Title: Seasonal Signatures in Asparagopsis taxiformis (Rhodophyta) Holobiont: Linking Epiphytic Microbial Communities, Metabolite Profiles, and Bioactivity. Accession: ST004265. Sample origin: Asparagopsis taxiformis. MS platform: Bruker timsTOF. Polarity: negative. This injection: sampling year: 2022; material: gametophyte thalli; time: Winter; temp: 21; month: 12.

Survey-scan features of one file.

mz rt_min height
595.019 8.18 8.6e3
327.291 8.18 7.0e3
577.359 8.18 5.1e3
517.338 8.18 4.8e3
666.060 8.20 1.2e4
271.228 8.20 8.8e3
675.433 8.26 5.6e3
253.218 8.28 8.4e5
205.160 8.28 1.7e5
449.331 8.28 1.5e4
583.513 8.28 1.4e4
559.423 8.28 5.6e3
311.260 8.31 6.5e3
613.011 8.33 3.0e4
611.015 8.33 1.6e4
617.006 8.33 1.2e4
456.230 8.35 1.7e4
433.333 8.38 5.8e3
475.347 8.42 8.8e3
281.249 8.44 1.4e4
303.233 8.46 9.7e5
259.243 8.46 9.5e3
633.529 8.46 5.5e3
463.289 8.48 1.8e4
241.218 8.50 2.9e5
477.305 8.50 3.8e4
414.907 8.50 1.2e4
571.514 8.50 7.6e3
658.996 8.53 1.2e4
353.307 8.56 3.0e4
660.991 8.56 2.2e4
664.984 8.56 1.1e4
279.234 8.58 3.0e5
649.381 8.58 1.0e4
609.530 8.58 6.5e3
589.360 8.58 4.8e3
433.333 8.60 7.9e3
214.835 8.64 4.9e3
329.249 8.67 5.4e4
484.306 8.67 1.1e4
465.305 8.69 1.4e5
477.305 8.69 9.9e4
855.494 8.72 4.0e4
337.275 8.72 6.5e3
853.479 8.74 6.3e3
683.438 8.74 5.8e3
305.198 8.77 4.3e4
412.344 8.77 1.3e4
549.383 8.77 1.2e4
352.323 8.77 1.0e4
781.467 8.77 7.3e3
351.204 8.77 4.8e3
267.233 8.79 5.7e4
351.291 8.79 1.2e4
534.303 8.79 7.3e3
709.420 8.79 6.3e3
479.321 8.84 1.2e5
317.249 8.84 9.1e3
341.270 8.84 5.5e3
305.249 8.87 1.5e5
687.397 8.87 1.9e4
641.391 8.87 1.2e4
701.413 8.90 4.1e4
491.321 8.90 2.4e4
937.419 8.90 1.3e4
447.349 8.90 1.2e4
935.418 8.90 1.1e4
785.452 8.93 7.1e4
715.429 8.93 1.9e4
439.172 8.93 7.0e3
655.408 8.93 5.3e3
695.424 8.93 4.9e3
549.384 8.96 4.8e4
590.447 8.96 2.8e4
885.485 8.96 1.5e4
686.504 8.96 5.9e3
255.233 8.99 9.7e6
585.529 8.99 1.0e5
743.460 8.99 3.6e4
255.712 8.99 1.4e4
729.626 8.99 1.3e4
561.439 8.99 1.2e4
377.305 8.99 1.1e4
676.270 8.99 1.0e4
896.543 8.99 7.0e3
323.221 8.99 7.0e3
293.249 8.99 6.7e3
663.506 8.99 6.2e3
621.406 8.99 5.0e3
899.521 8.99 4.8e3
493.336 9.02 2.1e5
329.289 9.02 4.3e4
761.452 9.02 1.6e4
690.284 9.05 2.5e4
658.279 9.05 9.2e3
602.447 9.05 8.1e3
355.323 9.08 1.5e5
811.468 9.08 2.7e4
588.431 9.08 1.4e4
672.294 9.08 5.3e3
407.266 9.12 6.1e4
651.448 9.12 8.4e3
443.243 9.12 7.7e3
477.359 9.12 7.4e3
468.290 9.12 6.2e3
633.530 9.12 5.2e3
563.400 9.15 6.5e4
604.463 9.15 4.1e4
331.265 9.15 1.5e4
983.407 9.15 1.5e4
600.431 9.15 5.6e3
837.484 9.15 4.9e3
281.249 9.18 3.0e6
611.545 9.18 6.6e4
787.468 9.18 2.7e4
331.057 9.18 1.1e4
755.641 9.18 9.8e3
922.560 9.18 5.8e3
560.436 9.18 5.3e3
689.522 9.18 4.9e3
587.455 9.18 4.8e3
737.452 9.21 4.2e5
604.426 9.21 2.8e4
869.510 9.21 2.5e4
575.400 9.21 7.0e3
783.480 9.21 5.0e3
461.364 9.24 3.9e4
295.265 9.24 1.4e4
590.447 9.24 7.5e3
763.468 9.27 1.7e5
700.325 9.27 4.9e4
695.313 9.27 2.3e4
467.287 9.27 1.8e4
681.298 9.27 1.5e4
499.365 9.27 1.3e4
616.462 9.27 9.6e3
680.319 9.27 7.8e3
825.484 9.27 6.7e3
640.304 9.27 4.7e3
654.478 9.30 6.2e4
813.484 9.30 5.1e4
616.427 9.30 2.0e4
453.272 9.30 2.0e4
606.442 9.30 1.6e4
572.436 9.30 1.3e4
686.504 9.30 8.4e3
516.289 9.30 5.4e3
509.363 9.30 5.3e3
577.416 9.33 4.4e4
633.478 9.33 2.8e4
574.452 9.33 2.3e4
415.307 9.33 2.0e4
596.437 9.33 1.9e4
843.393 9.33 1.2e4
401.291 9.33 9.8e3
789.483 9.36 1.0e5
589.415 9.36 3.9e4
666.304 9.36 7.0e3
686.310 9.40 1.4e5
307.265 9.40 1.1e5
751.468 9.40 3.2e4
618.443 9.40 1.7e4
997.422 9.40 9.2e3
839.499 9.43 1.2e6
700.520 9.43 1.8e4
630.442 9.43 8.5e3
930.500 9.43 5.4e3
269.249 9.46 2.7e5
561.421 9.46 2.4e4
777.484 9.46 1.3e4
599.545 9.46 1.0e4
573.421 9.46 8.9e3
586.452 9.46 6.7e3
547.405 9.49 4.2e4
1001.372 9.49 2.5e4
815.499 9.49 2.0e4
598.451 9.49 1.1e4
691.456 9.49 6.7e3
591.431 9.52 9.2e4
949.422 9.52 1.6e4
559.405 9.52 8.6e3
632.458 9.52 6.1e3
603.432 9.55 9.2e3
765.484 9.58 3.6e6
242.177 9.58 3.0e4
766.317 9.58 7.6e3
765.876 9.58 6.9e3
765.934 9.58 6.5e3
767.137 9.58 5.6e3
658.278 9.61 4.0e4
672.294 9.61 1.8e4
612.468 9.61 5.2e3
791.499 9.64 6.9e5
841.514 9.64 1.1e5
575.436 9.64 4.4e4
624.468 9.67 6.4e4
600.468 9.67 4.1e4
573.421 9.67 2.3e4
953.373 9.67 2.0e4
157.124 9.67 1.8e4
